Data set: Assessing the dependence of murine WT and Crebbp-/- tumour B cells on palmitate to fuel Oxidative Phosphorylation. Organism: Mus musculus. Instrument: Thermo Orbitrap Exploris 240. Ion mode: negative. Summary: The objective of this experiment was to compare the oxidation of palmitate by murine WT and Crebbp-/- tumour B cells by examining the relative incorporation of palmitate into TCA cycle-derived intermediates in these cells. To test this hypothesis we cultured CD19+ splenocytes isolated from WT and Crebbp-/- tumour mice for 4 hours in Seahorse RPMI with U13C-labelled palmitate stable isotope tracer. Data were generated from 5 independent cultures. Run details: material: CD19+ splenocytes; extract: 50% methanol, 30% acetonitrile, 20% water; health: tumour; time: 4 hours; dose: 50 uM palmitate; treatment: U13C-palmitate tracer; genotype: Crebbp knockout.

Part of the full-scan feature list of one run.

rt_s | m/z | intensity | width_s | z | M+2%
913 | 655.289 | 2.7e5 | 6 | 2 | -
913 | 705.797 | 2.6e5 | 8 | - | -
913 | 825.227 | 2.6e5 | 14 | - | -
913 | 864.717 | 2.6e5 | 11 | - | -
913 | 727.779 | 2.5e5 | 12 | - | -
913 | 789.738 | 2.5e5 | 16 | - | -
913 | 526.841 | 2.5e5 | 10 | - | -
913 | 838.393 | 2.5e5 | 11 | - | -
913 | 602.308 | 2.4e5 | 8 | - | -
913 | 136.983 | 2.3e5 | 15 | - | -
913 | 473.859 | 2.3e5 | 6 | - | -
913 | 803.070 | 2.0e5 | 5 | - | -
913 | 348.912 | 2.0e5 | 7 | - | -
913 | 99.006 | 1.8e5 | 11 | - | -
913 | 767.749 | 1.8e5 | 15 | 3 | -
913 | 296.919 | 1.7e5 | 15 | - | -
913 | 253.927 | 1.7e5 | 12 | - | -
913 | 408.884 | 1.6e5 | 10 | - | -
913 | 886.726 | 1.5e5 | 15 | - | -
913 | 527.330 | 1.3e5 | 10 | - | -
913 | 468.855 | 1.2e5 | 12 | - | -
913 | 816.083 | 1.2e5 | 20 | - | -
913 | 70.311 | 1.1e5 | 11 | - | -
913 | 522.863 | 1.1e5 | 11 | - | -
913 | 147.963 | 1.0e5 | 7 | - | -
913 | 803.245 | 9.0e4 | 10 | - | -
913 | 91.971 | 8.8e4 | 10 | - | -
913 | 140.035 | 7.7e4 | 12 | - | -
913 | 78.229 | 6.4e4 | 11 | - | -
913 | 844.720 | 6.9e5 | 13 | 1 | -
913 | 242.948 | 6.8e5 | 14 | - | -
913 | 228.939 | 6.1e5 | 13 | - | -
913 | 560.316 | 4.7e5 | 7 | 2 | -
913 | 633.294 | 4.3e5 | 11 | 2 | -
913 | 772.245 | 3.7e5 | 9 | 2 | -
913 | 739.259 | 3.6e5 | 11 | - | -
913 | 758.779 | 2.8e5 | 15 | - | -
913 | 482.871 | 2.6e5 | 11 | - | -
913 | 754.417 | 2.4e5 | 10 | - | -
913 | 420.864 | 2.3e5 | 8 | - | -
913 | 811.761 | 2.1e5 | 12 | - | -
913 | 711.433 | 2.1e5 | 12 | - | -
913 | 823.410 | 2.0e5 | 17 | - | -
913 | 181.009 | 2.0e5 | 17 | - | -
913 | 708.271 | 1.8e5 | 11 | - | -
913 | 792.741 | 1.8e5 | 15 | - | -
913 | 388.887 | 1.6e5 | 10 | - | -
913 | 747.089 | 1.5e5 | 6 | - | -
913 | 222.915 | 1.4e5 | 12 | - | -
913 | 836.749 | 1.4e5 | 9 | - | -
913 | 277.925 | 1.1e5 | 13 | - | -
913 | 165.973 | 1.1e5 | 14 | - | -
913 | 761.254 | 1.1e5 | 18 | - | -
913 | 372.893 | 1.0e5 | 7 | - | -
913 | 811.737 | 9.4e4 | 11 | - | -
913 | 697.782 | 8.6e4 | 14 | - | -
913 | 228.883 | 8.1e4 | 9 | - | -
914 | 246.942 | 7.0e5 | 12 | - | -
914 | 813.734 | 5.5e5 | 14 | - | -
914 | 855.725 | 4.0e5 | 6 | - | -
914 | 580.312 | 3.7e5 | 12 | 2 | -
914 | 746.755 | 2.9e5 | 14 | - | -
914 | 315.402 | 2.8e5 | 9 | - | -
914 | 188.934 | 2.6e5 | 15 | - | -
914 | 154.994 | 2.6e5 | 16 | - | -
914 | 895.368 | 2.6e5 | 20 | - | -
914 | 739.428 | 2.4e5 | 16 | - | -
914 | 845.223 | 2.4e5 | 11 | - | -
914 | 752.767 | 2.3e5 | 14 | - | -
914 | 354.893 | 2.3e5 | 10 | - | -
914 | 387.878 | 2.1e5 | 12 | - | -
914 | 694.806 | 2.0e5 | 9 | - | -
914 | 648.118 | 1.9e5 | 12 | 3 | -
914 | 122.971 | 1.8e5 | 8 | - | -
914 | 788.089 | 1.8e5 | 18 | - | -
914 | 183.984 | 1.7e5 | 9 | - | -
914 | 644.298 | 1.7e5 | 8 | - | -
914 | 228.944 | 1.5e5 | 5 | - | -
914 | 803.405 | 1.4e5 | 12 | - | -
914 | 622.316 | 1.3e5 | 11 | - | -
914 | 269.958 | 1.1e5 | 11 | - | -
914 | 184.971 | 1.1e5 | 8 | - | -
914 | 402.884 | 9.8e4 | 6 | - | -
915 | 817.398 | 3.5e5 | 13 | - | -
915 | 228.941 | 2.3e5 | 6 | - | -
915 | 825.060 | 2.2e5 | 18 | 3 | -
915 | 732.429 | 1.9e5 | 5 | 3 | -
915 | 74.025 | 1.8e5 | 6 | - | -
915 | 227.948 | 1.5e5 | 16 | - | -
915 | 652.815 | 1.4e5 | 14 | - | -
915 | 830.737 | 1.4e5 | 15 | - | -
915 | 344.877 | 1.0e5 | 11 | - | -
915 | 397.859 | 8.8e4 | 9 | - | -
916 | 362.891 | 1.9e5 | 11 | - | -
916 | 719.096 | 1.6e5 | 9 | - | -
916 | 124.040 | 1.4e5 | 30 | - | -
916 | 264.908 | 1.3e5 | 15 | - | -
916 | 186.104 | 1.3e5 | 101 | - | -
916 | 81.015 | 1.2e5 | 17 | - | -
916 | 790.073 | 1.2e5 | 7 | - | -
